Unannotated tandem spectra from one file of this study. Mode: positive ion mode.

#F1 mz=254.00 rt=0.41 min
m/z | 154.0298 | 155.0254 | 172.0556 | 181.0084 | 183.0074 | 184.0239 | 196.9980 | 198.0050 | 208.0107 | 208.9943 | 211.0835 | 212.0087 | 218.0871 | 225.0259 | 226.0021 | 236.0596 | 237.0467 | 239.0698
I(rel) | 103 | 234 | 116 | 113 | 370 | 166 | 309 | 999 | 234 | 250 | 138 | 335 | 92 | 116 | 745 | 742 | 404 | 141

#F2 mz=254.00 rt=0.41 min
m/z | 154.0259 | 155.0251 | 172.0556 | 181.0767 | 183.0056 | 184.0172 | 196.9912 | 198.0086 | 208.0123 | 208.9974 | 211.0841 | 212.0115 | 218.1612 | 225.0307 | 225.9986 | 236.0557 | 237.0472 | 239.0692
I(rel) | 102 | 228 | 111 | 114 | 364 | 161 | 313 | 999 | 226 | 262 | 131 | 338 | 90 | 116 | 732 | 744 | 410 | 133

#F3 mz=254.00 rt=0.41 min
m/z | 154.0259 | 155.0246 | 172.0502 | 181.0015 | 183.0015 | 184.0113 | 196.9858 | 198.0056 | 208.0116 | 208.9934 | 211.0792 | 212.0082 | 218.1517 | 225.0233 | 225.9992 | 236.0539 | 237.0452 | 239.0670
I(rel) | 97 | 218 | 115 | 121 | 360 | 160 | 317 | 999 | 229 | 247 | 128 | 330 | 90 | 114 | 720 | 739 | 402 | 138

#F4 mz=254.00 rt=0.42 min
m/z | 154.0264 | 155.0242 | 172.1073 | 181.0773 | 183.0018 | 184.0169 | 196.9854 | 198.0038 | 208.0096 | 208.9943 | 211.1083 | 212.0100 | 218.1576 | 225.1463 | 226.0063 | 236.0537 | 237.0464 | 239.0697
I(rel) | 100 | 213 | 115 | 120 | 375 | 158 | 297 | 999 | 223 | 234 | 134 | 351 | 85 | 131 | 683 | 744 | 386 | 142

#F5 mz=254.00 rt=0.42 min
m/z | 154.0217 | 155.0193 | 172.1026 | 181.0692 | 183.0035 | 184.0181 | 196.9832 | 198.0047 | 208.0148 | 209.0653 | 211.1039 | 212.0099 | 218.1569 | 225.1487 | 226.0068 | 236.0551 | 237.0455 | 239.0680
I(rel) | 98 | 208 | 107 | 131 | 347 | 146 | 284 | 999 | 217 | 223 | 125 | 333 | 77 | 120 | 640 | 726 | 370 | 132

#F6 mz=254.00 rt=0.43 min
m/z | 154.0169 | 155.0196 | 172.1024 | 181.0693 | 183.0046 | 184.0147 | 196.9838 | 198.0032 | 208.0121 | 209.0626 | 211.1042 | 212.0154 | 218.0947 | 225.1557 | 226.0090 | 236.0526 | 237.0442 | 239.0603
I(rel) | 100 | 206 | 105 | 132 | 343 | 155 | 288 | 999 | 211 | 218 | 127 | 338 | 86 | 113 | 632 | 731 | 367 | 132

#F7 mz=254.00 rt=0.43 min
m/z | 154.0154 | 155.0196 | 172.1093 | 181.0643 | 182.9997 | 184.0212 | 196.9885 | 198.0016 | 208.0102 | 208.9952 | 211.1020 | 212.0148 | 218.0976 | 225.1535 | 226.0102 | 236.0507 | 237.0470 | 239.0596
I(rel) | 101 | 204 | 103 | 130 | 354 | 152 | 292 | 999 | 216 | 217 | 124 | 336 | 85 | 119 | 645 | 736 | 369 | 129

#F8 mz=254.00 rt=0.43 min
m/z | 154.0121 | 155.0207 | 172.0396 | 181.0675 | 182.9984 | 184.0137 | 196.9913 | 198.0009 | 208.0203 | 208.9933 | 211.1017 | 212.0183 | 218.0921 | 225.1578 | 226.0158 | 236.0549 | 237.0454 | 239.0677
I(rel) | 102 | 200 | 110 | 126 | 348 | 148 | 295 | 999 | 220 | 218 | 131 | 340 | 82 | 120 | 658 | 736 | 369 | 126

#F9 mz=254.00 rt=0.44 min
m/z | 154.0066 | 155.0182 | 172.0399 | 181.0716 | 183.0034 | 184.0121 | 196.9882 | 197.9994 | 208.0197 | 208.9989 | 211.0251 | 212.0168 | 218.0805 | 225.1601 | 226.0152 | 236.0527 | 237.0511 | 239.0639
I(rel) | 104 | 205 | 110 | 123 | 358 | 151 | 290 | 999 | 228 | 210 | 136 | 324 | 81 | 117 | 669 | 731 | 381 | 129

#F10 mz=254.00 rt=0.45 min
m/z | 154.0175 | 155.0166 | 172.0420 | 181.0051 | 183.0114 | 184.0077 | 196.9892 | 197.9995 | 208.0169 | 209.0010 | 211.1051 | 212.0173 | 218.0677 | 225.0876 | 226.0061 | 236.0539 | 237.0464 | 239.0743
I(rel) | 114 | 213 | 110 | 121 | 360 | 153 | 289 | 999 | 227 | 216 | 141 | 333 | 85 | 103 | 727 | 692 | 387 | 140

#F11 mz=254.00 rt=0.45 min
m/z | 154.0176 | 155.0211 | 170.0391 | 172.0466 | 181.0070 | 183.0096 | 184.0083 | 196.9942 | 198.0023 | 208.0191 | 209.0042 | 211.1042 | 212.0195 | 225.0828 | 226.0073 | 236.0532 | 237.0413 | 239.0736
I(rel) | 105 | 210 | 84 | 105 | 128 | 351 | 152 | 283 | 999 | 229 | 211 | 138 | 323 | 98 | 730 | 688 | 382 | 140

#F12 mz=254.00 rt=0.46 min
m/z | 154.0104 | 155.0158 | 170.0297 | 172.0522 | 181.0075 | 183.0150 | 184.0109 | 196.9874 | 198.0103 | 208.0175 | 208.9931 | 211.0313 | 212.0132 | 225.0432 | 226.0045 | 236.0529 | 237.0376 | 239.0739
I(rel) | 97 | 203 | 91 | 110 | 129 | 350 | 147 | 307 | 999 | 221 | 215 | 138 | 324 | 90 | 724 | 714 | 387 | 140

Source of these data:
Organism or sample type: Xenorhabdus nematophila
Acquired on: LTQ Velos
Sample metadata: method: LTQ Velos LC-MS/MS
Study: desferrioxamine Xenorhabdus
Tags: Xenorhabdus, Siderorophore, Desferrioxamine
Accession: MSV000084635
